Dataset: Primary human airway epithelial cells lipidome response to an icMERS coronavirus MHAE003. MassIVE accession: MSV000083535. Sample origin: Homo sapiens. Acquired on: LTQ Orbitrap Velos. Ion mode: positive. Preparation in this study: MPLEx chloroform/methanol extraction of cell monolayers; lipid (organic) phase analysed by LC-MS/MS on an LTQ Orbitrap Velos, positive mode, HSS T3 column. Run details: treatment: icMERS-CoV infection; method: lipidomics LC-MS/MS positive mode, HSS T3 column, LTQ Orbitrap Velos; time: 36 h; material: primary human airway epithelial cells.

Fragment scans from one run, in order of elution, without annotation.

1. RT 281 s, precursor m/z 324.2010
90.999 ; intensité 100
91.906 ; intensité 96
103.902 ; intensité 96
115.053 ; intensité 126
140.144 ; intensité 141
153.157 ; intensité 104
161.887 ; intensité 140
253.179 ; intensité 139
262.082 ; intensité 95
306.171 ; intensité 190
306.196 ; intensité 104
306.254 ; intensité 999

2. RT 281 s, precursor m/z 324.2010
132.166 ; intensité 32
140.168 ; intensité 28
173.179 ; intensité 74
179.122 ; intensité 26
220.189 ; intensité 42
247.257 ; intensité 56
249.311 ; intensité 29
250.309 ; intensité 44
254.214 ; intensité 35
255.200 ; intensité 32
261.272 ; intensité 51
264.291 ; intensité 126
265.228 ; intensité 73
266.933 ; intensité 31
289.331 ; intensité 38
306.307 ; intensité 999
307.369 ; intensité 193
308.355 ; intensité 51

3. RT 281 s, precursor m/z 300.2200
97.985 ; intensité 46
112.074 ; intensité 63
123.081 ; intensité 63
132.170 ; intensité 50
153.100 ; intensité 62
160.096 ; intensité 61
200.129 ; intensité 146
225.751 ; intensité 49
268.156 ; intensité 82
300.216 ; intensité 999

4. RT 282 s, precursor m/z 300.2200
114.098 ; intensité 76
127.112 ; intensité 60
138.184 ; intensité 94
140.067 ; intensité 70
165.134 ; intensité 60
169.076 ; intensité 71
173.131 ; intensité 38
210.112 ; intensité 57
224.211 ; intensité 54
227.240 ; intensité 45
228.265 ; intensité 144
238.727 ; intensité 35
244.131 ; intensité 80
252.280 ; intensité 36
254.297 ; intensité 88
258.281 ; intensité 99
267.277 ; intensité 36
283.315 ; intensité 999

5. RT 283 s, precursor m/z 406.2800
97.132 ; intensité 87
99.104 ; intensité 75
111.123 ; intensité 102
113.074 ; intensité 95
123.052 ; intensité 166
139.010 ; intensité 76
157.129 ; intensité 138
167.154 ; intensité 212
171.155 ; intensité 66
207.245 ; intensité 71
225.272 ; intensité 218
291.302 ; intensité 119
309.355 ; intensité 597
325.317 ; intensité 870
343.293 ; intensité 999
361.396 ; intensité 68
388.424 ; intensité 407
389.388 ; intensité 263

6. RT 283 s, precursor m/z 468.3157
111.128 ; intensité 80
123.080 ; intensité 128
141.086 ; intensité 128
181.222 ; intensité 100
215.183 ; intensité 90
353.255 ; intensité 138
369.363 ; intensité 96
371.422 ; intensité 110
387.423 ; intensité 455
405.217 ; intensité 999
410.484 ; intensité 149
423.255 ; intensité 767
424.427 ; intensité 100
432.216 ; intensité 86
433.475 ; intensité 119
436.461 ; intensité 105
450.406 ; intensité 528
451.402 ; intensité 384

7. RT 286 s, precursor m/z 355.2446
165.110 ; intensité 71
195.135 ; intensité 525
195.854 ; intensité 44
209.124 ; intensité 46
241.204 ; intensité 999
241.857 ; intensité 109
247.312 ; intensité 23
267.147 ; intensité 23
277.290 ; intensité 168
285.192 ; intensité 887
285.861 ; intensité 52
309.284 ; intensité 41
323.289 ; intensité 98
337.408 ; intensité 65

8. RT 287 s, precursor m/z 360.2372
137.140 ; intensité 146
196.956 ; intensité 171
213.197 ; intensité 115
240.301 ; intensité 94
255.224 ; intensité 88
264.291 ; intensité 103
269.269 ; intensité 180
271.288 ; intensité 89
287.278 ; intensité 208
297.286 ; intensité 224
298.240 ; intensité 664
315.374 ; intensité 207
316.261 ; intensité 999
317.142 ; intensité 94
326.311 ; intensité 78
329.255 ; intensité 229
343.335 ; intensité 413
344.361 ; intensité 154

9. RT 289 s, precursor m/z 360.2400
97.132 ; intensité 53
123.083 ; intensité 85
125.095 ; intensité 108
139.107 ; intensité 83
169.129 ; intensité 75
181.221 ; intensité 73
239.187 ; intensité 75
247.268 ; intensité 47
257.219 ; intensité 55
261.306 ; intensité 68
279.330 ; intensité 80
297.193 ; intensité 999
298.155 ; intensité 56
315.214 ; intensité 985
315.825 ; intensité 60
325.263 ; intensité 93
342.355 ; intensité 130
343.265 ; intensité 102

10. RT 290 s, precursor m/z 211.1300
139.181 ; intensité 43
151.187 ; intensité 124
165.214 ; intensité 85
169.207 ; intensité 81
175.198 ; intensité 132
179.208 ; intensité 22
193.220 ; intensité 999
194.203 ; intensité 66

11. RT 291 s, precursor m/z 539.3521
123.142 ; intensité 308
137.111 ; intensité 87
157.155 ; intensité 154
181.186 ; intensité 344
215.195 ; intensité 738
281.320 ; intensité 39
283.224 ; intensité 43
411.334 ; intensité 104
427.452 ; intensité 120
445.417 ; intensité 818
462.815 ; intensité 177
463.487 ; intensité 999
481.495 ; intensité 337
506.290 ; intensité 174
507.441 ; intensité 79
521.418 ; intensité 259
522.325 ; intensité 559
530.715 ; intensité 89

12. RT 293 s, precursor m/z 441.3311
102.093 ; intensité 540
123.105 ; intensité 53
140.151 ; intensité 210
251.245 ; intensité 52
253.292 ; intensité 61
258.300 ; intensité 298
301.311 ; intensité 133
302.302 ; intensité 213
309.288 ; intensité 222
311.250 ; intensité 44
341.383 ; intensité 999
353.317 ; intensité 96
367.340 ; intensité 173
381.367 ; intensité 332
383.403 ; intensité 45
409.433 ; intensité 83
423.351 ; intensité 206
424.499 ; intensité 42

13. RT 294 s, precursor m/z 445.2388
123.112 ; intensité 58
137.058 ; intensité 124
181.182 ; intensité 264
183.128 ; intensité 79
195.170 ; intensité 653
237.239 ; intensité 97
239.246 ; intensité 145
253.262 ; intensité 637
255.229 ; intensité 105
297.331 ; intensité 60
311.330 ; intensité 380
313.279 ; intensité 475
327.355 ; intensité 56
371.328 ; intensité 999
385.413 ; intensité 130
413.372 ; intensité 81
427.337 ; intensité 88
429.236 ; intensité 280

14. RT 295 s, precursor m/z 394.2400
97.106 ; intensité 77
99.132 ; intensité 229
101.104 ; intensité 59
111.114 ; intensité 85
123.125 ; intensité 206
137.129 ; intensité 49
139.160 ; intensité 110
143.072 ; intensité 29
165.122 ; intensité 54
181.186 ; intensité 36
209.224 ; intensité 139
278.273 ; intensité 29
289.192 ; intensité 28
331.265 ; intensité 315
359.366 ; intensité 75
375.414 ; intensité 52
376.455 ; intensité 593
377.432 ; intensité 999

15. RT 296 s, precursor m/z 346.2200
111.135 ; intensité 87
123.120 ; intensité 99
155.177 ; intensité 77
183.217 ; intensité 143
209.254 ; intensité 65
225.216 ; intensité 97
243.165 ; intensité 58
255.252 ; intensité 77
265.263 ; intensité 133
272.277 ; intensité 102
283.225 ; intensité 999
300.295 ; intensité 77
301.251 ; intensité 449
302.133 ; intensité 73
311.330 ; intensité 171
314.253 ; intensité 65
328.360 ; intensité 360
329.246 ; intensité 547

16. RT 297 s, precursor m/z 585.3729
184.161 ; intensité 195
202.170 ; intensité 207
253.238 ; intensité 40
271.260 ; intensité 61
283.270 ; intensité 202
284.252 ; intensité 816
285.227 ; intensité 86
302.296 ; intensité 127
359.260 ; intensité 261
385.369 ; intensité 561
402.392 ; intensité 249
485.477 ; intensité 999
486.456 ; intensité 91
527.450 ; intensité 53
553.472 ; intensité 399
567.474 ; intensité 107
568.484 ; intensité 55
576.924 ; intensité 42

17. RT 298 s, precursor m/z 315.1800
163.072 ; intensité 999
177.088 ; intensité 146
207.098 ; intensité 127
209.114 ; intensité 94
239.124 ; intensité 408

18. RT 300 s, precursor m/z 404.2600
113.109 ; intensité 72
123.151 ; intensité 110
157.097 ; intensité 91
169.057 ; intensité 131
183.194 ; intensité 107
197.240 ; intensité 79
211.174 ; intensité 76
223.138 ; intensité 87
283.290 ; intensité 120
301.312 ; intensité 92
307.278 ; intensité 134
323.246 ; intensité 181
330.355 ; intensité 199
341.301 ; intensité 999
359.332 ; intensité 309
369.228 ; intensité 90
386.433 ; intensité 304
387.406 ; intensité 208

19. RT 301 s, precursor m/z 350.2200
97.060 ; intensité 120
101.125 ; intensité 111
111.067 ; intensité 155
113.146 ; intensité 270
123.101 ; intensité 142
125.148 ; intensité 79
127.116 ; intensité 167
157.188 ; intensité 88
169.183 ; intensité 125
253.253 ; intensité 202
269.311 ; intensité 158
287.252 ; intensité 954
290.333 ; intensité 160
305.381 ; intensité 361
306.372 ; intensité 83
322.266 ; intensité 125
332.326 ; intensité 999
333.251 ; intensité 330

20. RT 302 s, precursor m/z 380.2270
97.121 ; intensité 202
99.032 ; intensité 159
101.138 ; intensité 133
111.097 ; intensité 121
113.091 ; intensité 246
115.093 ; intensité 251
123.162 ; intensité 405
125.082 ; intensité 85
137.149 ; intensité 101
197.238 ; intensité 63
268.297 ; intensité 90
317.304 ; intensité 176
320.394 ; intensité 66
335.404 ; intensité 347
345.164 ; intensité 347
348.407 ; intensité 220
362.358 ; intensité 999
363.349 ; intensité 446

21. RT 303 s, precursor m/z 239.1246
113.125 ; intensité 21
123.087 ; intensité 29
139.115 ; intensité 44
163.137 ; intensité 999
179.180 ; intensité 91
181.149 ; intensité 49
182.201 ; intensité 24
195.202 ; intensité 20
203.207 ; intensité 86
207.229 ; intensité 42
209.221 ; intensité 181
221.214 ; intensité 313

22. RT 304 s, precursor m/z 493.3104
195.134 ; intensité 158
255.285 ; intensité 170
285.263 ; intensité 226
361.338 ; intensité 141
365.430 ; intensité 174
399.315 ; intensité 303
403.399 ; intensité 152
412.388 ; intensité 211
417.398 ; intensité 295
419.284 ; intensité 428
430.301 ; intensité 307
435.333 ; intensité 999
447.740 ; intensité 148
448.435 ; intensité 188
457.375 ; intensité 211
461.400 ; intensité 428
475.427 ; intensité 879
484.803 ; intensité 133

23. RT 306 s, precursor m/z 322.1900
97.065 ; intensité 93
106.963 ; intensité 87
113.059 ; intensité 129
219.841 ; intensité 85
220.106 ; intensité 91
221.150 ; intensité 999
222.154 ; intensité 382
251.161 ; intensité 510
252.165 ; intensité 113
304.160 ; intensité 102
318.339 ; intensité 68

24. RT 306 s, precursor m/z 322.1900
99.136 ; intensité 184
139.825 ; intensité 157
193.247 ; intensité 201
221.189 ; intensité 778
222.206 ; intensité 206
235.210 ; intensité 103
244.249 ; intensité 102
246.153 ; intensité 169
259.249 ; intensité 190
265.306 ; intensité 189
272.333 ; intensité 181
287.275 ; intensité 791
290.269 ; intensité 135
291.260 ; intensité 816
292.339 ; intensité 510
303.234 ; intensité 162
304.274 ; intensité 999
305.272 ; intensité 678

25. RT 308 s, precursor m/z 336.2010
97.095 ; intensité 182
111.066 ; intensité 82
113.090 ; intensité 183
123.113 ; intensité 216
125.160 ; intensité 82
131.135 ; intensité 113
136.100 ; intensité 252
220.250 ; intensité 72
238.175 ; intensité 55
242.285 ; intensité 108
245.245 ; intensité 85
262.318 ; intensité 216
273.298 ; intensité 319
291.349 ; intensité 133
301.189 ; intensité 291
304.310 ; intensité 63
318.251 ; intensité 999
319.320 ; intensité 429

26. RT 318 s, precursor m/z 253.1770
113.132 ; intensité 28
138.153 ; intensité 40
151.178 ; intensité 79
153.198 ; intensité 23
180.224 ; intensité 37
183.206 ; intensité 999
207.221 ; intensité 44
217.266 ; intensité 63
235.280 ; intensité 685

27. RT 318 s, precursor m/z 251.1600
119.136 ; intensité 42
123.100 ; intensité 387
149.028 ; intensité 58
151.123 ; intensité 402
167.138 ; intensité 47
173.219 ; intensité 56
175.173 ; intensité 58
177.188 ; intensité 58
187.228 ; intensité 110
191.221 ; intensité 119
193.169 ; intensité 116
195.242 ; intensité 64
205.263 ; intensité 117
207.208 ; intensité 38
209.231 ; intensité 308
215.249 ; intensité 204
221.216 ; intensité 156
233.228 ; intensité 999

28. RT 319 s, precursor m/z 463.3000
139.167 ; intensité 106
211.219 ; intensité 101
215.261 ; intensité 91
256.307 ; intensité 93
326.896 ; intensité 114
369.358 ; intensité 196
376.444 ; intensité 195
382.427 ; intensité 169
389.448 ; intensité 166
401.404 ; intensité 346
405.486 ; intensité 541
417.475 ; intensité 123
418.420 ; intensité 219
431.417 ; intensité 999
433.454 ; intensité 146
444.764 ; intensité 118
445.452 ; intensité 570
446.347 ; intensité 593

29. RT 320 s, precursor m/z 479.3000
123.078 ; intensité 159
155.108 ; intensité 195
385.375 ; intensité 193
398.441 ; intensité 206
403.376 ; intensité 648
404.396 ; intensité 185
405.382 ; intensité 134
415.439 ; intensité 246
416.396 ; intensité 367
419.405 ; intensité 274
421.421 ; intensité 552
433.422 ; intensité 137
434.437 ; intensité 298
444.374 ; intensité 167
447.362 ; intensité 386
460.451 ; intensité 369
461.381 ; intensité 999
462.355 ; intensité 193

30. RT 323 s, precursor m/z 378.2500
97.124 ; intensité 308
99.128 ; intensité 534
109.120 ; intensité 84
115.151 ; intensité 111
137.093 ; intensité 126
152.914 ; intensité 99
157.159 ; intensité 299
161.161 ; intensité 84
169.173 ; intensité 88
265.323 ; intensité 165
273.192 ; intensité 88
297.338 ; intensité 92
303.369 ; intensité 133
315.283 ; intensité 531
319.289 ; intensité 103
333.293 ; intensité 999
343.344 ; intensité 159
361.401 ; intensité 372

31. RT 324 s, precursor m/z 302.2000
141.158 ; intensité 51
156.184 ; intensité 30
159.157 ; intensité 31
195.210 ; intensité 112
218.226 ; intensité 46
226.224 ; intensité 29
227.152 ; intensité 57
232.869 ; intensité 40
239.171 ; intensité 296
242.301 ; intensité 40
246.776 ; intensité 41
249.216 ; intensité 28
257.285 ; intensité 222
267.289 ; intensité 369
268.123 ; intensité 31
283.302 ; intensité 35
284.236 ; intensité 457
285.212 ; intensité 999

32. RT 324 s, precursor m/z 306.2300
107.072 ; intensité 150
119.901 ; intensité 142
182.117 ; intensité 818
183.120 ; intensité 999
184.123 ; intensité 784
198.806 ; intensité 178
288.155 ; intensité 147
288.198 ; intensité 190

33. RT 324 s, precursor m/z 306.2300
57.077 ; intensité 59
101.108 ; intensité 94
101.907 ; intensité 89
113.115 ; intensité 896
131.068 ; intensité 313
133.105 ; intensité 110
143.119 ; intensité 76
153.183 ; intensité 73
183.221 ; intensité 134
184.203 ; intensité 174
206.245 ; intensité 85
222.165 ; intensité 133
243.280 ; intensité 999
268.298 ; intensité 75
271.315 ; intensité 65
272.202 ; intensité 56
274.323 ; intensité 410
289.294 ; intensité 486

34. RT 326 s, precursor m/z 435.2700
253.303 ; intensité 231
265.243 ; intensité 597
281.281 ; intensité 639
293.323 ; intensité 295
322.857 ; intensité 198
329.367 ; intensité 170
358.356 ; intensité 149
365.393 ; intensité 221
371.430 ; intensité 314
372.383 ; intensité 258
375.381 ; intensité 239
377.445 ; intensité 335
390.376 ; intensité 456
400.327 ; intensité 146
403.374 ; intensité 999
405.471 ; intensité 149
417.400 ; intensité 941
418.443 ; intensité 163

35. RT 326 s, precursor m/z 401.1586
119.108 ; intensité 59
265.220 ; intensité 999
265.867 ; intensité 105
327.302 ; intensité 25
355.401 ; intensité 22
356.430 ; intensité 20
369.250 ; intensité 23
371.350 ; intensité 22
383.370 ; intensité 841

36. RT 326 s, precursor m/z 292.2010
209.250 ; intensité 145
221.245 ; intensité 999
222.235 ; intensité 463
233.248 ; intensité 20
257.252 ; intensité 25
274.297 ; intensité 147
275.322 ; intensité 78

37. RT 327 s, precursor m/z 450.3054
99.124 ; intensité 43
101.132 ; intensité 66
113.087 ; intensité 54
123.096 ; intensité 161
139.105 ; intensité 55
141.176 ; intensité 54
153.108 ; intensité 45
157.123 ; intensité 48
181.180 ; intensité 62
215.197 ; intensité 40
329.401 ; intensité 96
369.444 ; intensité 174
387.463 ; intensité 196
405.381 ; intensité 147
415.428 ; intensité 87
432.466 ; intensité 238
433.383 ; intensité 999
434.090 ; intensité 82

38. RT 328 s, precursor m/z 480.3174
137.159 ; intensité 24
139.166 ; intensité 36
181.191 ; intensité 48
197.239 ; intensité 28
215.195 ; intensité 77
273.256 ; intensité 33
291.354 ; intensité 29
366.415 ; intensité 35
369.448 ; intensité 31
387.350 ; intensité 92
400.302 ; intensité 27
405.310 ; intensité 999
421.389 ; intensité 63
423.382 ; intensité 746
435.479 ; intensité 29
462.563 ; intensité 32
463.420 ; intensité 165
464.474 ; intensité 36

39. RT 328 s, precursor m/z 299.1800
113.053 ; intensité 22
123.080 ; intensité 47
171.039 ; intensité 90
181.180 ; intensité 27
183.147 ; intensité 49
254.316 ; intensité 66
257.308 ; intensité 21
267.305 ; intensité 176
281.310 ; intensité 999
282.244 ; intensité 88

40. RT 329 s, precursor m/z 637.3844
190.050 ; intensité 282
448.340 ; intensité 7
515.380 ; intensité 304
637.385 ; intensité 999

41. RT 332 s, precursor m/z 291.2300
139.072 ; intensité 31
221.150 ; intensité 999
291.228 ; intensité 902

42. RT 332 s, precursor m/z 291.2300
121.109 ; intensité 40
147.067 ; intensité 33
183.094 ; intensité 44
187.227 ; intensité 44
205.111 ; intensité 47
209.168 ; intensité 387
215.133 ; intensité 124
219.244 ; intensité 104
222.282 ; intensité 186
233.238 ; intensité 481
234.288 ; intensité 49
244.243 ; intensité 38
249.298 ; intensité 56
259.293 ; intensité 112
263.253 ; intensité 62
273.314 ; intensité 999
274.249 ; intensité 361
275.203 ; intensité 70

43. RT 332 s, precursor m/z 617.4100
195.099 ; intensité 32
394.309 ; intensité 676
395.312 ; intensité 242
396.316 ; intensité 555
412.320 ; intensité 999
413.323 ; intensité 343
414.326 ; intensité 843
430.330 ; intensité 845
431.333 ; intensité 334
432.336 ; intensité 848
448.341 ; intensité 939
449.344 ; intensité 357
450.347 ; intensité 920
561.370 ; intensité 40
563.373 ; intensité 840
581.384 ; intensité 705
599.394 ; intensité 373
617.402 ; intensité 140

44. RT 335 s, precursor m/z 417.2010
135.163 ; intensité 94
167.080 ; intensité 85
195.135 ; intensité 113
253.254 ; intensité 105
265.250 ; intensité 194
281.334 ; intensité 91
283.202 ; intensité 174
285.242 ; intensité 115
329.373 ; intensité 602
356.309 ; intensité 112
358.652 ; intensité 179
359.393 ; intensité 149
369.449 ; intensité 126
383.349 ; intensité 107
385.400 ; intensité 436
399.398 ; intensité 999
400.468 ; intensité 505
409.252 ; intensité 118

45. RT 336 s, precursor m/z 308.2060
135.098 ; intensité 42
180.209 ; intensité 70
190.231 ; intensité 56
200.198 ; intensité 120
204.211 ; intensité 113
206.213 ; intensité 46
208.231 ; intensité 64
232.261 ; intensité 45
249.277 ; intensité 98
252.297 ; intensité 46
261.268 ; intensité 56
262.256 ; intensité 82
263.246 ; intensité 126
265.053 ; intensité 57
278.177 ; intensité 53
280.304 ; intensité 50
290.250 ; intensité 999
291.295 ; intensité 421

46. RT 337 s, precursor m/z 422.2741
97.078 ; intensité 34
113.090 ; intensité 57
123.114 ; intensité 99
127.158 ; intensité 39
139.149 ; intensité 49
153.070 ; intensité 41
292.288 ; intensité 34
341.388 ; intensité 45
345.348 ; intensité 30
359.309 ; intensité 87
364.404 ; intensité 36
376.439 ; intensité 565
377.410 ; intensité 999
378.020 ; intensité 84
387.358 ; intensité 61
390.361 ; intensité 61
404.401 ; intensité 278
405.356 ; intensité 95

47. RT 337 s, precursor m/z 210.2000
138.143 ; intensité 999
153.178 ; intensité 224
192.232 ; intensité 132
193.170 ; intensité 42

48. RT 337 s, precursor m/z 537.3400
149.045 ; intensité 633
150.043 ; intensité 130
167.055 ; intensité 177
221.085 ; intensité 72
223.063 ; intensité 77
281.051 ; intensité 460
282.051 ; intensité 575
299.061 ; intensité 900
300.062 ; intensité 999
341.015 ; intensité 74
342.018 ; intensité 72
344.974 ; intensité 100
345.973 ; intensité 160
359.027 ; intensité 125
360.028 ; intensité 240
415.035 ; intensité 223
416.035 ; intensité 808
504.104 ; intensité 160

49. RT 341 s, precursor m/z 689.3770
327.280 ; intensité 111
356.313 ; intensité 126
485.466 ; intensité 83
557.524 ; intensité 81
559.544 ; intensité 174
585.307 ; intensité 94
615.548 ; intensité 195
625.543 ; intensité 94
627.495 ; intensité 91
629.590 ; intensité 244
631.500 ; intensité 244
643.653 ; intensité 330
653.572 ; intensité 315
654.605 ; intensité 92
657.471 ; intensité 999
671.584 ; intensité 393
672.697 ; intensité 195
680.984 ; intensité 80

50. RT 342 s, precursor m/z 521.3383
195.193 ; intensité 27
197.249 ; intensité 37
255.304 ; intensité 29
391.474 ; intensité 27
409.426 ; intensité 36
427.385 ; intensité 86
440.383 ; intensité 35
445.382 ; intensité 143
447.419 ; intensité 37
458.336 ; intensité 40
461.540 ; intensité 50
463.281 ; intensité 130
476.504 ; intensité 28
485.553 ; intensité 999
486.422 ; intensité 31
489.428 ; intensité 170
494.284 ; intensité 56
502.986 ; intensité 34

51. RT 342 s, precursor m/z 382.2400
123.027 ; intensité 41
229.198 ; intensité 59
241.270 ; intensité 46
242.246 ; intensité 44
252.264 ; intensité 55
294.346 ; intensité 52
308.319 ; intensité 70
312.354 ; intensité 53
313.304 ; intensité 67
319.334 ; intensité 143
322.326 ; intensité 131
336.346 ; intensité 134
337.331 ; intensité 300
347.314 ; intensité 285
350.383 ; intensité 184
364.332 ; intensité 999
365.346 ; intensité 334
367.675 ; intensité 49

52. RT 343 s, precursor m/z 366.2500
295.187 ; intensité 29
296.190 ; intensité 58
320.196 ; intensité 135
321.199 ; intensité 999

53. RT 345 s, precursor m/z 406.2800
99.137 ; intensité 92
113.058 ; intensité 54
123.145 ; intensité 136
141.184 ; intensité 47
169.206 ; intensité 49
276.329 ; intensité 78
304.347 ; intensité 872
318.389 ; intensité 54
325.324 ; intensité 58
329.289 ; intensité 48
332.380 ; intensité 136
343.288 ; intensité 394
360.396 ; intensité 316
361.326 ; intensité 999
374.408 ; intensité 63
387.707 ; intensité 72
388.435 ; intensité 415
389.372 ; intensité 225

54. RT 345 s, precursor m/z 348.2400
97.065 ; intensité 239
97.100 ; intensité 81
99.044 ; intensité 138
99.080 ; intensité 84
101.060 ; intensité 153
104.013 ; intensité 83
106.918 ; intensité 72
113.060 ; intensité 158
115.075 ; intensité 174
123.080 ; intensité 156
125.096 ; intensité 127
136.061 ; intensité 654
195.101 ; intensité 111
211.075 ; intensité 121
254.081 ; intensité 999
272.088 ; intensité 86
305.115 ; intensité 209
342.177 ; intensité 92

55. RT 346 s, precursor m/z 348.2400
115.018 ; intensité 120
123.135 ; intensité 279
125.162 ; intensité 180
136.055 ; intensité 136
143.181 ; intensité 116
155.118 ; intensité 123
195.169 ; intensité 342
227.221 ; intensité 298
232.169 ; intensité 292
254.226 ; intensité 261
260.284 ; intensité 141
274.296 ; intensité 132
303.203 ; intensité 679
305.225 ; intensité 458
313.343 ; intensité 470
316.307 ; intensité 140
330.333 ; intensité 999
331.239 ; intensité 890

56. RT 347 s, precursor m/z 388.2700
99.049 ; intensité 56
113.052 ; intensité 80
123.107 ; intensité 94
137.156 ; intensité 53
157.184 ; intensité 52
167.212 ; intensité 79
207.227 ; intensité 80
225.259 ; intensité 128
285.169 ; intensité 77
307.308 ; intensité 113
314.373 ; intensité 119
324.256 ; intensité 70
325.266 ; intensité 999
343.218 ; intensité 408
353.315 ; intensité 134
356.300 ; intensité 56
370.274 ; intensité 270
371.287 ; intensité 530

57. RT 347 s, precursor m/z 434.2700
99.066 ; intensité 159
113.067 ; intensité 169
155.132 ; intensité 314
157.195 ; intensité 193
334.347 ; intensité 272
335.405 ; intensité 502
353.388 ; intensité 191
357.284 ; intensité 258
359.335 ; intensité 339
371.316 ; intensité 804
376.355 ; intensité 254
389.336 ; intensité 999
390.323 ; intensité 445
399.361 ; intensité 651
402.393 ; intensité 719
404.378 ; intensité 901
416.389 ; intensité 717
417.368 ; intensité 663

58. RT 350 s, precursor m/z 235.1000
113.059 ; intensité 54
119.049 ; intensité 62
121.064 ; intensité 240
135.080 ; intensité 64
149.059 ; intensité 106
151.075 ; intensité 68
161.059 ; intensité 60
161.096 ; intensité 45
175.111 ; intensité 61
177.127 ; intensité 99
179.070 ; intensité 96
189.090 ; intensité 130
189.127 ; intensité 90
193.085 ; intensité 63
193.158 ; intensité 102
217.085 ; intensité 999
217.123 ; intensité 96
217.158 ; intensité 98

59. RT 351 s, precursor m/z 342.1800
91.110 ; intensité 273
113.132 ; intensité 83
123.046 ; intensité 97
171.221 ; intensité 63
211.228 ; intensité 61
213.192 ; intensité 87
220.261 ; intensité 117
236.272 ; intensité 84
258.153 ; intensité 99
261.294 ; intensité 51
265.306 ; intensité 72
279.312 ; intensité 232
297.316 ; intensité 603
298.285 ; intensité 59
307.322 ; intensité 209
310.369 ; intensité 201
324.393 ; intensité 463
325.324 ; intensité 999

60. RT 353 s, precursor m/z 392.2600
99.110 ; intensité 117
113.113 ; intensité 313
115.114 ; intensité 58
127.121 ; intensité 61
149.149 ; intensité 126
229.043 ; intensité 51
237.268 ; intensité 56
257.251 ; intensité 76
269.242 ; intensité 52
292.342 ; intensité 155
328.706 ; intensité 125
329.327 ; intensité 999
334.371 ; intensité 64
347.414 ; intensité 158
357.389 ; intensité 138
360.177 ; intensité 153
374.367 ; intensité 621
375.348 ; intensité 370

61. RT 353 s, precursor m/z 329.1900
97.095 ; intensité 78
101.999 ; intensité 140
103.121 ; intensité 127
123.133 ; intensité 347
139.096 ; intensité 61
169.133 ; intensité 63
197.233 ; intensité 75
213.270 ; intensité 131
229.250 ; intensité 72
241.274 ; intensité 92
251.223 ; intensité 77
257.318 ; intensité 67
269.315 ; intensité 225
271.260 ; intensité 88
287.354 ; intensité 85
297.331 ; intensité 999
300.689 ; intensité 74
311.326 ; intensité 464

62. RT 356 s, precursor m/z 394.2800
85.097 ; intensité 26
97.117 ; intensité 122
113.021 ; intensité 61
123.123 ; intensité 105
137.159 ; intensité 28
155.164 ; intensité 40
179.161 ; intensité 30
197.215 ; intensité 25
262.164 ; intensité 26
278.326 ; intensité 53
297.293 ; intensité 106
313.112 ; intensité 59
320.395 ; intensité 72
343.668 ; intensité 31
347.400 ; intensité 24
364.425 ; intensité 22
377.466 ; intensité 999

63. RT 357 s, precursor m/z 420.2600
113.149 ; intensité 147
123.076 ; intensité 211
171.196 ; intensité 249
235.193 ; intensité 191
257.195 ; intensité 171
320.399 ; intensité 142
321.370 ; intensité 182
339.332 ; intensité 128
341.324 ; intensité 357
356.746 ; intensité 147
360.356 ; intensité 160
362.418 ; intensité 208
375.423 ; intensité 999
385.361 ; intensité 364
388.383 ; intensité 284
401.460 ; intensité 208
402.384 ; intensité 925
403.408 ; intensité 788

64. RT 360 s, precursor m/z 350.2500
95.093 ; intensité 61
111.145 ; intensité 74
123.096 ; intensité 71
139.118 ; intensité 35
149.193 ; intensité 36
150.165 ; intensité 35
222.077 ; intensité 41
234.289 ; intensité 56
250.211 ; intensité 81
266.280 ; intensité 40
279.311 ; intensité 36
287.208 ; intensité 251
293.277 ; intensité 65
305.310 ; intensité 59
308.356 ; intensité 37
315.330 ; intensité 63
318.328 ; intensité 104
332.334 ; intensité 999

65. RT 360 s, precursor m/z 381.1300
209.124 ; intensité 23
233.253 ; intensité 24
265.249 ; intensité 68
293.313 ; intensité 47
304.272 ; intensité 76
305.285 ; intensité 25
310.326 ; intensité 22
321.291 ; intensité 70
323.313 ; intensité 41
334.362 ; intensité 123
335.324 ; intensité 999
336.276 ; intensité 999
337.143 ; intensité 25
345.420 ; intensité 35
349.341 ; intensité 51
362.373 ; intensité 37
363.309 ; intensité 225
364.268 ; intensité 64

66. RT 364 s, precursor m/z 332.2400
111.142 ; intensité 46
113.089 ; intensité 338
133.067 ; intensité 25
151.142 ; intensité 299
169.198 ; intensité 999
179.127 ; intensité 24
191.183 ; intensité 26
209.229 ; intensité 46
213.160 ; intensité 23
215.239 ; intensité 38
258.266 ; intensité 358
259.206 ; intensité 24
269.292 ; intensité 251
290.357 ; intensité 49
300.296 ; intensité 37
314.357 ; intensité 391
315.266 ; intensité 204
315.908 ; intensité 22

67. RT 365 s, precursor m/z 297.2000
97.066 ; intensité 27
125.106 ; intensité 21
139.106 ; intensité 33
169.219 ; intensité 21
195.216 ; intensité 45
196.238 ; intensité 49
197.191 ; intensité 25
213.246 ; intensité 34
219.227 ; intensité 79
223.213 ; intensité 54
227.274 ; intensité 29
251.290 ; intensité 105
265.335 ; intensité 999
279.331 ; intensité 739
280.218 ; intensité 61

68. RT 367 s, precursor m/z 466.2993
99.093 ; intensité 165
111.111 ; intensité 100
123.161 ; intensité 223
295.184 ; intensité 95
353.380 ; intensité 104
369.435 ; intensité 371
379.437 ; intensité 117
381.382 ; intensité 111
385.414 ; intensité 187
387.237 ; intensité 126
402.677 ; intensité 150
403.421 ; intensité 636
408.329 ; intensité 168
421.484 ; intensité 334
431.449 ; intensité 127
434.485 ; intensité 126
448.475 ; intensité 999
449.349 ; intensité 312

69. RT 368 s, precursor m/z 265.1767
119.080 ; intensité 115
123.106 ; intensité 49
129.109 ; intensité 120
137.110 ; intensité 76
151.160 ; intensité 22
153.202 ; intensité 20
193.200 ; intensité 23
195.157 ; intensité 331
205.236 ; intensité 63
223.261 ; intensité 54
229.198 ; intensité 92
233.243 ; intensité 999
237.215 ; intensité 20
247.217 ; intensité 474
248.207 ; intensité 39

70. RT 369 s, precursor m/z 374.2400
112.994 ; intensité 70
123.109 ; intensité 131
139.149 ; intensité 69
153.186 ; intensité 68
255.269 ; intensité 111
269.244 ; intensité 86
271.329 ; intensité 87
273.308 ; intensité 104
290.275 ; intensité 100
291.283 ; intensité 562
311.338 ; intensité 999
314.359 ; intensité 105
318.357 ; intensité 95
339.327 ; intensité 153
342.362 ; intensité 126
355.435 ; intensité 199
356.365 ; intensité 529
357.331 ; intensité 750

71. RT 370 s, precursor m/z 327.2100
99.116 ; intensité 23
123.111 ; intensité 55
137.171 ; intensité 42
151.103 ; intensité 24
169.171 ; intensité 57
171.097 ; intensité 37
197.236 ; intensité 46
201.228 ; intensité 35
235.299 ; intensité 22
251.204 ; intensité 106
253.272 ; intensité 60
259.202 ; intensité 21
269.283 ; intensité 29
282.349 ; intensité 61
291.358 ; intensité 70
295.336 ; intensité 999
309.370 ; intensité 394
310.298 ; intensité 42

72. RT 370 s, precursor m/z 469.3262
102.091 ; intensité 344
123.116 ; intensité 36
168.138 ; intensité 683
184.169 ; intensité 25
286.164 ; intensité 28
337.197 ; intensité 17
409.254 ; intensité 17
469.326 ; intensité 999

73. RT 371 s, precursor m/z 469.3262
112.112 ; intensité 33
123.074 ; intensité 57
168.192 ; intensité 999
184.226 ; intensité 55
279.235 ; intensité 42
286.264 ; intensité 96
337.381 ; intensité 74
351.327 ; intensité 60
353.412 ; intensité 33
370.371 ; intensité 33
381.333 ; intensité 30
395.401 ; intensité 69
409.368 ; intensité 131
411.414 ; intensité 60
424.485 ; intensité 68
437.372 ; intensité 149
451.425 ; intensité 239
452.455 ; intensité 44

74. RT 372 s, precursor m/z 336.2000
136.143 ; intensité 57
252.290 ; intensité 590
273.264 ; intensité 39
308.374 ; intensité 153
317.252 ; intensité 22
318.350 ; intensité 999
319.353 ; intensité 66
